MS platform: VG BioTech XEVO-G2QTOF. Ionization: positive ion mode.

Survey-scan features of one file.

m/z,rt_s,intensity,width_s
187.962,4,1.2e2,3
149.933,5,1.6e2,2
161.972,5,1.3e2,2
223.064,5,1.3e2,2
145.928,8,2.0e2,2
142.123,8,1.2e2,4
143.965,9,1.5e2,2
97.969,9,1.3e2,2
113.963,10,3.6e2,6
139.963,10,2.2e2,7
117.933,10,1.8e2,3
107.949,10,1.5e2,3
223.063,12,1.2e2,4
149.931,12,1.4e2,3
184.980,12,1.1e2,4
182.988,13,3.3e2,2
97.967,13,2.5e2,2
118.945,13,1.7e2,6
139.960,13,1.1e2,3
171.992,13,1.7e2,3
117.939,13,1.6e2,2
182.962,14,1.4e2,2
163.939,16,4.7e2,2
139.963,16,1.7e2,4
182.959,16,1.2e2,1
96.963,17,1.7e2,1
97.968,17,1.7e2,3
184.987,17,2.4e2,6
156.966,18,2.0e2,15
118.937,18,1.4e2,6
182.963,18,1.1e2,2
113.964,18,3.7e2,3
241.881,18,1.2e2,5
149.928,18,1.6e2,3
171.993,19,1.8e2,7
96.960,19,1.6e2,4
182.961,21,2.6e2,3
107.950,21,1.8e2,4
143.954,21,1.3e2,5
142.962,21,2.1e2,4
200.131,21,1.5e2,8
154.968,21,1.2e2,3
187.963,22,1.2e2,6
142.957,23,2.2e2,3
139.960,23,1.9e2,9
182.963,24,1.2e2,2
171.997,24,1.2e2,2
258.889,24,1.2e2,2
156.967,24,1.9e2,3
143.958,24,2.9e2,8
159.966,25,3.7e2,4
200.127,25,1.5e2,2
107.953,25,1.1e2,2
117.933,25,2.0e2,3
139.964,25,2.0e2,8
145.923,26,1.4e2,2
169.979,26,1.2e2,4
113.965,26,2.5e2,3
145.929,26,1.9e2,6
156.962,26,1.3e2,3
171.991,27,1.6e2,7
154.969,27,1.4e2,1
182.959,28,1.4e2,2
145.958,28,1.2e2,3
96.964,28,1.1e2,3
184.983,29,1.9e2,3
97.967,29,1.4e2,3
143.960,30,2.7e2,3
149.933,31,1.2e2,2
186.982,31,1.2e2,5
145.928,31,1.6e2,6
128.972,32,1.5e2,2
184.987,32,3.4e2,2
97.967,34,1.3e2,3
159.967,34,4.3e2,3
182.962,34,1.6e2,2
96.958,34,1.2e2,2
142.960,34,1.5e2,3
117.935,35,3.2e2,3
143.958,35,2.7e2,14
118.942,35,1.9e2,7
163.938,36,2.6e2,3
107.949,36,2.2e2,2
156.966,37,1.5e2,5
142.965,37,1.6e2,3
163.941,37,2.2e2,5
145.957,37,1.2e2,3
169.979,38,1.3e2,3
139.961,38,1.6e2,5
135.949,39,2.3e2,4
145.931,39,1.6e2,7
97.966,39,1.4e2,4
117.932,39,1.4e2,4
184.988,40,2.9e2,7
143.962,40,2.6e2,4
149.929,40,1.2e2,3
97.969,40,1.4e2,5
113.964,41,2.9e2,10
184.982,41,2.1e2,1
118.944,41,2.2e2,1
116.984,45,4.7e2,5
158.012,45,4.1e2,5
100.024,45,2.9e2,3
241.955,45,1.6e2,6
158.082,51,4.2e2,3
106.050,52,3.2e2,8
279.048,53,4.5e2,10
176.106,56,4.2e2,4
83.049,56,4.1e2,8
70.065,56,2.6e2,8
502.216,56,2.2e2,8
344.124,56,1.6e2,9
162.074,56,1.5e2,6
99.043,57,4.4e2,7
198.147,57,4.3e2,7
181.050,57,3.9e2,5
148.097,57,3.9e2,4
505.183,57,3.8e2,3
194.077,57,3.8e2,6
204.123,57,3.4e2,3
171.028,57,3.2e2,14
396.035,57,3.1e2,9
448.173,57,3.0e2,9
117.054,57,2.9e2,5
128.109,57,2.8e2,6
166.084,57,2.5e2,6
177.037,57,2.4e2,5
158.118,57,2.0e2,5
462.172,57,1.5e2,6
344.132,58,4.7e2,5
128.071,58,4.4e2,3
476.161,58,4.3e2,5
112.073,58,3.0e2,4
217.115,58,2.9e2,4
150.073,58,1.8e2,5
305.024,58,1.8e2,6
738.136,58,1.7e2,5
162.078,58,1.5e2,6
414.051,58,1.5e2,4
333.079,58,1.5e2,8
365.108,58,1.3e2,9
126.056,58,1.1e2,7
72.080,59,3.8e2,3
805.184,59,1.8e2,6
308.089,59,1.5e2,7
388.182,59,1.2e2,8
517.005,60,3.8e2,8
307.074,60,3.1e2,6
332.564,60,1.9e2,6
365.102,60,1.8e2,6
367.097,60,1.5e2,6
198.150,61,4.7e2,6
139.041,61,3.6e2,4
463.062,61,2.8e2,5
131.031,61,1.3e2,5
134.041,61,2.6e2,5
605.021,61,2.4e2,4
161.045,61,2.4e2,3
69.034,61,1.3e2,3
265.014,63,1.5e2,4
256.088,63,1.4e2,6
175.025,64,3.5e2,5
383.085,64,3.1e2,1
207.050,64,1.5e2,8
141.963,64,1.2e2,1
109.027,64,1.6e2,1
172.060,65,3.0e2,10
188.056,65,1.4e2,3
138.058,65,2.3e2,1
382.074,65,1.4e2,2
259.957,65,1.1e2,2
205.951,66,2.4e2,2
161.065,66,1.4e2,2
104.109,66,1.3e2,3
101.024,66,3.0e2,3
134.044,66,1.4e2,3
174.039,66,2.1e2,3
285.908,66,1.8e2,3
133.061,66,1.5e2,2
150.078,66,1.4e2,2
131.034,66,2.2e2,3
495.013,66,2.0e2,3
393.980,66,1.4e2,1
223.062,66,1.1e2,4
204.083,67,2.2e2,2
286.914,67,1.6e2,1
229.973,67,1.5e2,2
321.962,67,1.5e2,3
159.028,67,1.2e2,2
113.961,67,1.2e2,2
161.043,67,2.7e2,5
305.028,67,1.7e2,2
210.923,67,1.6e2,2
198.145,67,2.7e2,4
147.073,67,2.6e2,2
172.976,67,1.9e2,10
160.136,67,1.4e2,3
174.079,67,2.8e2,2
146.044,67,1.6e2,2
160.095,68,3.7e2,5
284.131,68,1.4e2,2
281.047,68,1.1e2,1
175.022,68,2.1e2,5
277.966,68,1.6e2,2
130.127,68,1.3e2,2
174.045,68,1.3e2,2
495.007,68,1.3e2,3
396.037,68,1.1e2,2
147.029,68,1.1e2,3
174.073,68,3.4e2,1
230.988,68,2.0e2,3
111.045,68,1.9e2,3
150.061,68,1.1e2,1
72.083,69,1.3e2,1
193.066,69,1.2e2,2
157.046,69,1.1e2,3
358.934,69,2.0e2,1
230.991,69,1.5e2,1
113.966,69,1.5e2,1
134.044,69,1.4e2,2
142.125,69,1.6e2,2
116.068,69,1.5e2,3
198.149,69,3.3e2,3
148.060,69,2.8e2,4
172.099,69,2.3e2,5
142.119,69,1.9e2,1
188.095,69,1.8e2,3
305.024,69,1.7e2,2
97.027,69,1.6e2,1
172.058,69,1.6e2,5
186.956,69,1.4e2,2
234.953,69,1.3e2,1
150.055,69,1.2e2,1
128.034,69,1.1e2,3
404.997,69,1.9e2,1
111.009,69,1.5e2,2
174.890,69,1.1e2,1
162.074,70,1.6e2,3
130.966,70,3.9e2,3
113.963,70,1.7e2,2
284.137,70,1.1e2,6
153.124,70,1.1e2,2
265.018,70,1.1e2,1
133.062,70,1.6e2,2
285.905,70,1.5e2,1
89.022,70,1.3e2,1
277.038,70,1.7e2,2
158.082,70,1.1e2,5
161.048,70,1.4e2,3
186.956,71,1.7e2,4
223.060,71,1.2e2,1
210.933,71,1.2e2,2
145.046,71,1.6e2,2
356.156,71,1.2e2,4
69.033,71,1.2e2,4
172.062,71,1.1e2,2
128.951,71,3.1e2,1
144.100,71,1.1e2,4
404.997,71,1.8e2,4
104.106,71,1.3e2,4
357.922,71,1.3e2,1
157.026,72,2.0e2,1
230.988,72,1.7e2,2
72.081,72,2.3e2,4
335.078,72,1.4e2,2
130.968,72,3.4e2,3
176.090,72,3.1e2,2
263.056,72,2.2e2,3
405.014,72,2.2e2,3
495.005,72,1.3e2,2
98.984,72,3.3e2,5
124.039,74,3.0e2,4
146.115,74,2.5e2,3
144.103,74,1.3e2,4
188.087,74,1.5e2,3
116.070,74,1.4e2,2
193.069,74,1.4e2,5
118.940,74,1.3e2,2
146.093,75,3.7e2,4
275.994,75,1.3e2,4
142.086,75,1.1e2,4
135.944,75,2.2e2,4
277.032,75,4.5e2,5
161.042,75,2.0e2,2
259.961,75,1.7e2,5
143.956,75,1.6e2,2
139.002,75,1.4e2,4
291.950,75,1.3e2,2
193.920,75,1.2e2,4
131.034,75,1.2e2,2
101.025,76,1.7e2,3
138.056,76,1.6e2,3
127.041,76,2.0e2,2
101.022,76,1.9e2,3
219.096,76,3.4e2,2
450.015,76,2.0e2,1
201.952,76,1.2e2,3
337.083,76,3.4e2,1
161.045,76,1.5e2,2
335.074,77,2.4e2,2
109.031,77,1.6e2,1
166.085,77,4.4e2,2
352.043,77,2.2e2,1
204.087,77,2.2e2,1
139.004,77,2.1e2,3
130.085,77,1.2e2,4
285.119,77,1.1e2,4
128.107,77,3.0e2,3
148.062,77,1.7e2,4
161.099,77,1.5e2,1
101.060,77,1.3e2,1
204.123,78,3.0e2,3
189.086,78,1.5e2,3
220.120,78,1.4e2,3
337.092,78,4.5e2,3
157.016,78,3.4e2,3
259.959,78,1.6e2,1
131.033,78,1.2e2,1
142.086,78,1.1e2,4
172.061,78,3.6e2,1
115.040,78,3.4e2,3
141.018,78,1.9e2,4
405.017,78,1.3e2,2
177.042,79,1.9e2,1
142.123,79,1.8e2,2
160.134,79,1.3e2,2
261.106,79,1.3e2,3
133.061,79,1.1e2,5
117.935,79,1.1e2,1
261.035,79,1.1e2,2
182.986,79,2.2e2,9
171.030,79,1.6e2,5
133.028,79,1.3e2,2
188.130,79,1.2e2,1
129.022,80,2.2e2,2
182.075,80,1.9e2,1
172.097,80,1.7e2,2
143.035,80,3.2e2,3
127.038,80,2.9e2,3
219.135,80,2.3e2,3
113.966,80,1.4e2,1
169.035,80,2.1e2,2
177.038,80,2.0e2,5
275.993,80,1.5e2,2
116.070,80,3.0e2,3
130.127,80,1.7e2,1
344.089,80,1.5e2,3
220.115,80,2.1e2,3
117.053,80,1.9e2,1
175.022,80,1.9e2,3
182.080,80,3.9e2,1
219.131,80,1.8e2,2
210.929,80,1.4e2,1
230.993,81,1.3e2,1
147.075,81,3.1e2,4
97.028,81,1.9e2,1
161.044,81,1.8e2,3
143.957,81,1.7e2,1
150.077,81,1.3e2,1
155.975,81,1.3e2,3
188.057,81,1.2e2,2
241.154,81,1.2e2,1
143.033,81,4.0e2,2
381.075,81,3.1e2,1
189.042,81,3.6e2,2
337.090,81,2.0e2,1
277.035,81,4.4e2,2
381.081,81,3.1e2,8
147.030,81,1.6e2,1
343.907,81,1.2e2,1
344.138,81,4.0e2,1
201.956,81,2.9e2,3
176.091,81,2.3e2,2
172.977,81,2.1e2,4
344.096,81,1.8e2,2
85.028,81,1.7e2,2
202.950,81,1.6e2,1
277.068,81,1.6e2,1
139.038,81,1.4e2,0
138.056,81,1.1e2,2
161.968,81,1.1e2,1
291.949,82,2.7e2,2
162.079,82,1.5e2,1
101.023,82,1.1e2,4
193.932,82,1.6e2,4
133.034,82,1.5e2,2
142.119,82,1.8e2,1
165.053,82,1.4e2,1
259.964,82,1.3e2,3
171.994,82,1.3e2,3
198.143,82,1.2e2,2
189.039,82,4.6e2,5
210.923,82,1.6e2,1
145.052,82,1.3e2,1
172.055,82,1.1e2,2
220.120,82,2.3e2,1
307.093,82,1.3e2,1
114.056,82,1.3e2,2
263.019,83,2.6e2,1
117.054,83,1.6e2,3
